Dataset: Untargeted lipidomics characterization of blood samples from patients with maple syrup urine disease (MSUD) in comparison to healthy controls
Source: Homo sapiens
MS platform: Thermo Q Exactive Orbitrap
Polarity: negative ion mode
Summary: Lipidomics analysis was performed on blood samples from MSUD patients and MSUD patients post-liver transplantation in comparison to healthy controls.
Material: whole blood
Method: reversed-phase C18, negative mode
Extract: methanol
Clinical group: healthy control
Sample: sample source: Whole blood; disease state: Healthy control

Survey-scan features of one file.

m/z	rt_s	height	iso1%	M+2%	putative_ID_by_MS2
329.0305	11	5.6e7	11	-
291.0835	11	2.1e7	-	-	C10H16N2O8 [M-H]-
348.0010	11	1.4e7	-	-
611.1450	11	1.1e7	24	-
305.0690	11	3.9e6	25	-
338.9888	11	1.8e6	-	-
264.9523	11	1.4e6	-	-
426.0227	11	1.2e6	-	-
313.0531	12	6.4e7	20	13
347.0402	12	2.0e7	11	-
306.0769	12	1.6e7	11	4
351.0109	12	1.3e7	-	-
335.0353	12	1.3e7	20	12
343.9952	12	1.2e7	9	-
164.0106	12	9.9e6	11	-
195.0504	12	8.9e6	-	-
156.0218	12	6.6e6	3	-
146.0448	12	6.0e6	-	-
352.9972	12	3.9e6	-	-
135.0288	12	3.5e6	-	-
133.0130	12	3.3e6	-	-
191.0190	12	3.2e6	-	-
347.0035	12	3.0e6	-	-
354.9941	12	2.2e6	-	-
346.0562	12	2.0e6	-	-
649.0981	12	1.9e6	-	-
356.9928	12	1.6e6	-	-
369.9831	12	1.5e6	-	-
687.0548	12	1.5e6	-	-
460.1766	12	1.4e6	-	-
633.1279	12	1.3e6	-	-
191.0555	12	9.9e5	-	-
157.0206	12	9.6e5	-	-
368.9850	12	8.6e5	-	-
168.9899	12	7.4e5	-	-
165.0395	12	7.2e5	-	-
348.9982	12	6.8e5	-	-
374.9792	12	6.1e5	-	-
284.0330	12	5.7e5	-	-
259.0227	12	5.3e5	-	-
184.9849	12	3.1e5	-	-
215.0326	13	4.0e7	-	-
167.0202	13	9.3e6	-	-
366.9867	13	4.5e6	-	-
179.0555	13	3.8e6	-	-
187.0064	13	2.4e6	-	-
128.0341	13	1.7e6	-	-
328.0590	13	1.2e6	-	-
433.0131	13	1.0e6	-	-
369.0222	13	9.8e5	-	-
384.9965	13	9.8e5	-	-
154.0613	13	8.7e5	-	-
180.0659	13	7.4e5	-	-
149.0446	13	4.3e5	-	-
129.0545	13	3.2e5	-	-
171.0268	15	3.8e6	-	-
448.9890	15	1.1e6	-	-
302.9086	15	6.6e5	-	-
464.9635	15	5.3e5	-	-
530.9908	15	4.9e5	-	-
223.0823	15	4.4e5	-	-
286.9347	15	4.4e5	-	-
161.0447	15	4.3e5	-	-
198.9752	15	4.1e5	-	-
376.9458	15	3.5e5	-	-
130.0862	16	1.5e6	-	-
164.0709	16	1.4e6	-	-
239.0775	16	1.3e6	-	-
410.9040	16	1.2e6	10	60
132.9453	16	1.2e6	-	-
187.0010	16	1.1e6	-	-
296.9530	16	9.4e5	-	-
212.0903	16	8.7e5	-	-
492.9074	16	8.1e5	-	-
328.9010	16	7.5e5	-	-
387.0269	16	6.7e5	-	-
314.9062	16	6.2e5	-	-
246.0750	16	6.0e5	-	-
178.9721	16	5.7e5	-	-
203.0822	16	5.7e5	-	-
574.9109	16	5.0e5	-	-
228.0643	16	4.8e5	-	-
134.9423	16	4.3e5	-	-
330.8984	16	4.1e5	-	-
396.9093	16	3.4e5	-	-
141.0158	17	2.7e7	4	1
418.9747	17	5.1e6	13	16
320.9974	17	4.7e6	8	7
238.9939	17	4.6e6	6	7
223.0198	17	2.8e6	6	-
403.0006	17	2.3e6	10	-
500.9779	17	2.0e6	14	13
598.9550	17	1.8e6	16	21
305.0235	17	1.7e6	-	-
508.8811	17	8.5e5	-	-
606.8585	17	8.0e5	-	-
590.8847	17	7.8e5	-	-
688.8614	17	6.4e5	-	-
582.9809	17	6.3e5	20	-
680.9580	17	6.1e5	-	-
